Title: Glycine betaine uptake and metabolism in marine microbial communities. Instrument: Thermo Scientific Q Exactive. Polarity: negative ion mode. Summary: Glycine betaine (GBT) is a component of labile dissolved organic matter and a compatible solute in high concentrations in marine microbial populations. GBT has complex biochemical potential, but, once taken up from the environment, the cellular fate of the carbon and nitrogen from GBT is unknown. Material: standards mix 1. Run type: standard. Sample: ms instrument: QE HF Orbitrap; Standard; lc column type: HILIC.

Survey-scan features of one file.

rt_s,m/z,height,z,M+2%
170,117.0182,1.9e5,-,-
170,102.0549,1.6e5,-,-
170,122.0317,1.5e5,-,-
170,122.9665,1.2e5,-,-
172,162.9593,1.7e5,-,-
172,157.0116,8.7e4,-,-
173,72.0079,1.8e5,-,-
173,560.8761,1.5e5,-,-
174,339.9043,5.5e5,-,-
174,228.9318,1.5e5,-,-
174,60.9730,1.5e5,-,-
175,123.9010,1.3e5,-,-
176,194.9053,3.9e5,-,-
176,61.0043,2.8e5,-,-
176,99.9246,1.9e5,-,-
176,81.0445,1.5e5,-,-
177,65.0133,2.6e5,-,-
178,91.0290,4.8e5,-,-
178,92.0242,3.1e5,-,-
178,107.0433,3.0e5,-,-
178,145.0510,2.9e5,-,-
178,130.0400,2.4e5,-,-
178,164.0345,2.3e5,-,-
178,118.0400,2.2e5,-,-
178,150.0664,1.7e5,-,-
178,171.0666,1.2e5,-,-
180,60.8695,5.7e5,-,-
181,116.9334,3.8e5,-,-
181,93.0446,9.2e4,-,-
181,128.0343,7.1e4,-,-
182,121.0509,2.8e5,-,-
182,186.0781,2.0e5,-,-
182,325.1847,1.0e5,-,-
183,137.0234,1.0e5,-,-
184,61.0173,9.4e5,-,-
185,61.9982,2.3e5,-,-
186,89.0232,1.3e5,-,-
188,96.9762,1.4e5,-,-
188,359.0191,1.2e5,-,-
189,213.0729,1.4e5,-,-
189,135.0496,1.2e5,-,-
190,296.0825,1.4e5,-,-
192,96.9589,2.5e5,-,-
192,227.8968,2.2e5,-,-
192,72.0079,1.4e5,-,-
192,171.1020,1.3e5,-,-
193,82.0399,6.9e5,-,-
193,145.0510,3.9e5,-,-
193,65.0133,3.1e5,-,-
193,150.0664,2.3e5,-,-
193,227.8988,1.7e5,-,-
193,141.0006,1.1e5,-,-
193,107.0240,1.0e5,-,-
194,131.0353,1.4e5,-,-
194,61.0052,2.6e5,-,-
195,60.8696,6.1e5,-,-
195,162.0665,1.1e5,-,-
196,107.0352,8.9e5,-,-
196,132.0558,6.2e5,-,-
196,60.9789,3.0e5,-,-
196,134.0350,2.2e5,-,-
196,148.0507,1.7e5,-,-
196,61.0430,1.3e5,-,-
198,110.9747,6.1e5,-,-
198,277.0599,5.1e5,-,-
198,386.1572,2.3e5,-,-
198,325.1847,1.4e5,-,-
198,134.8937,1.2e5,-,-
198,110.9569,9.7e4,-,-
199,263.0652,4.6e5,-,-
199,82.9529,4.4e5,-,-
199,60.9794,3.1e5,-,-
199,124.0506,1.6e5,-,-
199,88.0028,1.6e5,-,-
199,285.0732,1.5e5,-,-
199,336.3277,1.2e5,-,-
199,135.0496,8.0e4,-,-
200,109.0397,7.7e5,-,-
200,91.0290,4.4e5,-,-
200,81.0446,2.5e5,-,-
200,107.0433,2.3e5,-,-
200,121.0509,2.2e5,-,-
200,133.0510,2.2e5,-,-
200,129.0548,1.4e5,-,-
201,303.0579,1.7e5,-,-
202,304.0789,8.3e5,-,-
202,325.0448,1.4e5,-,-
202,325.0655,1.3e5,-,-
204,483.1740,3.4e5,-,-
204,227.8945,2.0e5,-,-
204,239.1401,1.5e5,-,-
204,80.9156,1.2e5,-,-
204,89.0232,8.2e4,-,-
205,279.0569,1.8e5,-,-
205,128.0343,7.7e4,-,-
206,126.0380,5.3e5,-,-
208,82.0399,9.0e5,-,-
208,84.9500,1.2e5,-,-
208,120.0557,7.6e5,-,-
208,130.0401,6.6e5,-,-
208,121.0509,6.6e5,-,-
208,105.0447,5.3e5,-,-
208,171.0669,5.2e5,-,-
208,147.0667,4.7e5,-,-
208,134.0351,4.2e5,-,-
208,148.0507,4.2e5,-,-
208,118.0400,4.1e5,-,-
208,133.0510,4.0e5,-,-
208,136.0506,3.9e5,-,-
208,123.0554,3.9e5,-,-
208,82.0286,3.8e5,-,-
208,159.0668,3.6e5,-,-
208,131.0354,3.5e5,-,-
208,124.0506,2.8e5,-,-
208,110.0349,2.6e5,-,-
208,95.0240,2.2e5,-,-
208,114.0186,1.9e5,-,-
209,88.0029,1.4e5,-,-
209,99.0076,1.4e5,-,-
210,154.0866,1.5e5,-,-
210,93.0446,9.1e4,-,-
212,222.9700,1.0e5,-,-
213,60.9669,9.4e5,-,-
214,60.9801,4.6e5,-,-
214,61.0270,3.2e5,-,-
215,129.0548,1.1e5,-,-
216,87.0076,3.4e5,-,-
216,137.0347,2.3e5,-,-
216,61.0093,2.0e5,-,-
217,60.9570,2.2e5,-,-
217,60.9786,2.0e5,-,-
217,359.0193,1.6e5,-,-
218,321.0096,1.5e5,-,-
218,134.8937,1.1e5,-,-
218,127.0502,8.8e4,-,-
220,165.0774,2.2e5,-,-
221,145.0509,7.7e5,-,-
221,92.0242,7.2e5,-,-
221,163.0617,5.4e5,-,-
221,123.0553,5.0e5,-,-
221,81.0446,4.8e5,-,-
221,111.0553,4.2e5,-,-
221,227.8917,2.1e5,-,-
221,149.0460,1.9e5,-,-
221,137.9396,1.7e5,-,-
221,162.9593,1.3e5,-,-
221,239.1399,1.2e5,-,-
222,120.0557,6.2e5,-,-
222,136.0506,5.2e5,-,-
222,336.3277,1.2e5,-,-
223,130.0401,5.7e5,-,-
223,133.0510,5.2e5,-,-
223,157.0512,3.3e5,-,-
223,100.0393,2.2e5,-,-
223,239.1067,1.3e5,-,-
223,213.0874,1.0e5,-,-
224,144.0293,1.9e5,-,-
224,222.9700,9.6e4,-,-
226,99.0188,1.7e5,-,-
227,368.9955,4.7e5,-,-
228,61.1145,8.6e5,-,-
228,60.8696,8.0e5,-,-
228,215.8373,1.6e5,-,-
228,443.6443,1.4e5,-,-
228,88.0028,1.2e5,-,-
228,87.0188,1.1e5,-,-
229,60.9569,2.8e5,-,-
230,188.9050,1.9e5,-,-
231,316.7392,5.7e5,-,-
231,211.8823,1.7e5,-,-
231,226.8302,1.2e5,-,-
233,318.7375,2.7e5,-,-
233,311.1690,1.8e5,-,-
233,95.0239,1.7e5,-,-
233,438.8076,1.4e5,-,-
233,280.2647,8.2e4,-,-
234,88.0028,1.8e5,-,-
235,63.9913,2.5e5,-,-
235,560.8761,1.8e5,-,-
236,211.9464,1.8e5,-,-
236,224.8032,1.0e5,-,-
237,154.0866,1.4e5,-,-
237,114.9350,7.0e5,-,-
237,60.9565,3.1e5,-,-
239,92.0494,9.2e4,-,-
240,61.0368,1.4e5,-,-
240,157.0115,1.0e5,-,-
241,146.9651,9.5e5,-,-
241,114.9351,6.3e5,-,-
241,280.2647,8.7e4,-,-
242,96.9589,2.2e5,-,-
243,159.0668,3.4e5,-,-
244,120.0557,7.3e5,-,-
244,91.0290,6.2e5,-,-
244,105.0447,5.4e5,-,-
244,130.0400,5.0e5,-,-
244,171.0668,4.7e5,-,-
244,121.0509,4.5e5,-,-
244,115.0753,4.3e5,-,-
244,118.0400,3.2e5,-,-
